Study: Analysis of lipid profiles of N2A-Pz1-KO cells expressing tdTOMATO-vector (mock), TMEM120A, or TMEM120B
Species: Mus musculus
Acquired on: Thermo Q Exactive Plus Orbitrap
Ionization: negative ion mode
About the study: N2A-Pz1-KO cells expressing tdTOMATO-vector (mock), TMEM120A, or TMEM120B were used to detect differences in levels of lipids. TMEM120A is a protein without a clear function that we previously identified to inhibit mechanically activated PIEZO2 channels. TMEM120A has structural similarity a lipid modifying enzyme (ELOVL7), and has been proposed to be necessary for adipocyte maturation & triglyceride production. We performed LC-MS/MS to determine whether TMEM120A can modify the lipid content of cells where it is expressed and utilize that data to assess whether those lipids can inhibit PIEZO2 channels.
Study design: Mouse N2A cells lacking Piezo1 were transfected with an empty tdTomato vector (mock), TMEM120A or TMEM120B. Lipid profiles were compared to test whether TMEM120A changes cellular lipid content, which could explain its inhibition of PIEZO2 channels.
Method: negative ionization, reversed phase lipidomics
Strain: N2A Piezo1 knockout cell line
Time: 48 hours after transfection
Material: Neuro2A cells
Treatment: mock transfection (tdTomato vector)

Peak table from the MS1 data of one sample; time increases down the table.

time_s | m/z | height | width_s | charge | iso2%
879 | 936.7287 | 1.8e5 | 12 | - | -
879 | 922.6932 | 1.6e5 | 9 | 1 | -
879 | 652.6081 | 1.6e5 | 11 | - | -
879 | 654.5785 | 1.1e5 | 10 | - | -
879 | 863.6880 | 1.0e5 | 11 | - | -
879 | 889.6762 | 1.0e5 | 13 | - | -
879 | 565.5203 | 9.4e4 | 15 | 1 | -
879 | 897.6816 | 8.4e4 | 12 | - | -
879 | 569.5264 | 7.9e4 | 7 | - | -
879 | 232.9755 | 5.1e4 | 15 | - | -
879 | 1030.5790 | 3.1e5 | 9 | - | -
879 | 733.5962 | 2.2e5 | 12 | 1 | -
879 | 847.6661 | 1.7e5 | 19 | - | -
879 | 840.6144 | 1.6e5 | 11 | - | -
879 | 956.7175 | 1.6e5 | 13 | 1 | -
879 | 695.5960 | 9.2e4 | 12 | - | -
879 | 694.6282 | 8.0e4 | 8 | - | -
879 | 930.5847 | 7.8e4 | 5 | - | -
879 | 1003.5609 | 7.6e4 | 9 | - | -
879 | 213.1497 | 7.2e4 | 246 | - | -
879 | 312.2909 | 5.6e4 | 9 | - | -
879 | 658.5073 | 5.3e4 | 10 | - | -
879 | 958.6775 | 5.2e4 | 4 | - | -
879 | 639.6048 | 4.7e4 | 4 | - | -
879 | 628.5671 | 4.4e4 | 9 | - | -
880 | 927.6104 | 2.8e5 | 9 | 1 | -
880 | 848.6207 | 2.5e5 | 13 | - | -
880 | 942.6826 | 2.0e5 | 14 | 1 | -
880 | 1044.6023 | 1.7e5 | 10 | - | -
880 | 863.6536 | 1.3e5 | 12 | - | -
880 | 837.6385 | 1.3e5 | 13 | - | -
880 | 717.7139 | 1.1e5 | 11 | 1 | -
880 | 691.5538 | 1.0e5 | 15 | - | -
880 | 681.5054 | 7.0e4 | 7 | - | -
880 | 768.6751 | 4.9e4 | 5 | - | -
880 | 706.5279 | 2.1e5 | 10 | - | -
880 | 935.7246 | 2.1e5 | 13 | - | -
880 | 641.5366 | 8.6e4 | 16 | - | -
880 | 435.4208 | 8.4e4 | 13 | - | -
880 | 669.5789 | 7.3e4 | 9 | - | -
880 | 572.5374 | 6.2e4 | 9 | - | -
880 | 298.1563 | 4.6e4 | 6 | - | -
881 | 507.5146 | 3.1e5 | 21 | - | -
881 | 667.5520 | 1.8e5 | 13 | - | -
881 | 611.5261 | 1.8e5 | 10 | 1 | -
881 | 824.6200 | 1.4e5 | 12 | 1 | -
881 | 685.9667 | 8.4e4 | 16 | - | -
881 | 742.6573 | 7.0e4 | 8 | - | -
881 | 745.6126 | 5.7e4 | 11 | - | -
881 | 542.5072 | 5.2e4 | 5 | - | -
881 | 1043.5991 | 3.2e5 | 11 | - | -
881 | 876.7180 | 1.5e5 | 12 | - | -
881 | 582.5663 | 6.8e4 | 8 | - | -
881 | 467.3032 | 6.1e4 | 7 | - | -
881 | 1045.6057 | 6.0e4 | 6 | - | -
882 | 955.7137 | 2.9e5 | 13 | - | -
882 | 878.6780 | 1.2e5 | 12 | - | -
882 | 914.6880 | 1.1e5 | 16 | 1 | -
882 | 1046.5735 | 9.0e4 | 11 | - | -
882 | 962.7473 | 6.9e4 | 12 | 1 | -
882 | 668.5753 | 5.2e4 | 7 | - | -
882 | 693.6249 | 2.1e5 | 11 | - | -
882 | 653.6107 | 5.4e4 | 5 | - | -
882 | 285.9998 | 4.6e4 | 10 | - | -
882 | 466.4712 | 4.4e4 | 5 | - | -
882 | 1130.5727 | 4.3e4 | 6 | - | -
883 | 571.5341 | 2.1e5 | 9 | - | -
883 | 1127.5981 | 1.4e5 | 9 | - | -
883 | 621.4740 | 9.8e4 | 13 | - | -
883 | 841.6172 | 8.8e4 | 13 | - | -
883 | 995.7721 | 8.6e4 | 11 | - | -
883 | 573.5311 | 6.8e4 | 8 | - | -
883 | 711.5590 | 5.5e4 | 6 | - | -
883 | 911.6967 | 4.9e4 | 2 | - | -
883 | 785.6284 | 2.9e5 | 11 | - | -
883 | 657.5940 | 2.5e5 | 9 | 1 | -
883 | 581.5625 | 1.6e5 | 9 | - | -
883 | 969.7570 | 1.5e5 | 11 | 1 | -
883 | 1089.6215 | 6.7e4 | 8 | - | -
883 | 937.7319 | 6.6e4 | 13 | - | -
883 | 851.6629 | 6.1e4 | 15 | - | -
884 | 984.6926 | 2.2e5 | 13 | - | -
884 | 508.5180 | 1.6e5 | 19 | - | -
884 | 964.7056 | 1.6e5 | 15 | - | -
884 | 698.4728 | 1.1e5 | 15 | - | -
884 | 899.7254 | 1.1e5 | 14 | 1 | -
884 | 685.4649 | 1.1e5 | 15 | - | -
884 | 668.5555 | 9.2e4 | 14 | - | -
884 | 685.6031 | 7.9e4 | 8 | - | -
884 | 288.9977 | 7.0e4 | 153 | - | -
884 | 565.4395 | 6.8e4 | 11 | - | -
884 | 986.6991 | 6.2e4 | 6 | - | -
884 | 289.0314 | 5.2e4 | 10 | - | -
884 | 1039.7972 | 5.0e4 | 7 | - | -
884 | 742.6354 | 2.0e5 | 10 | - | -
884 | 718.5857 | 8.3e4 | 11 | - | -
884 | 932.7209 | 7.8e4 | 10 | - | -
884 | 866.6306 | 7.3e4 | 13 | - | -
884 | 864.6564 | 6.9e4 | 13 | - | -
884 | 1128.6019 | 6.0e4 | 10 | - | -
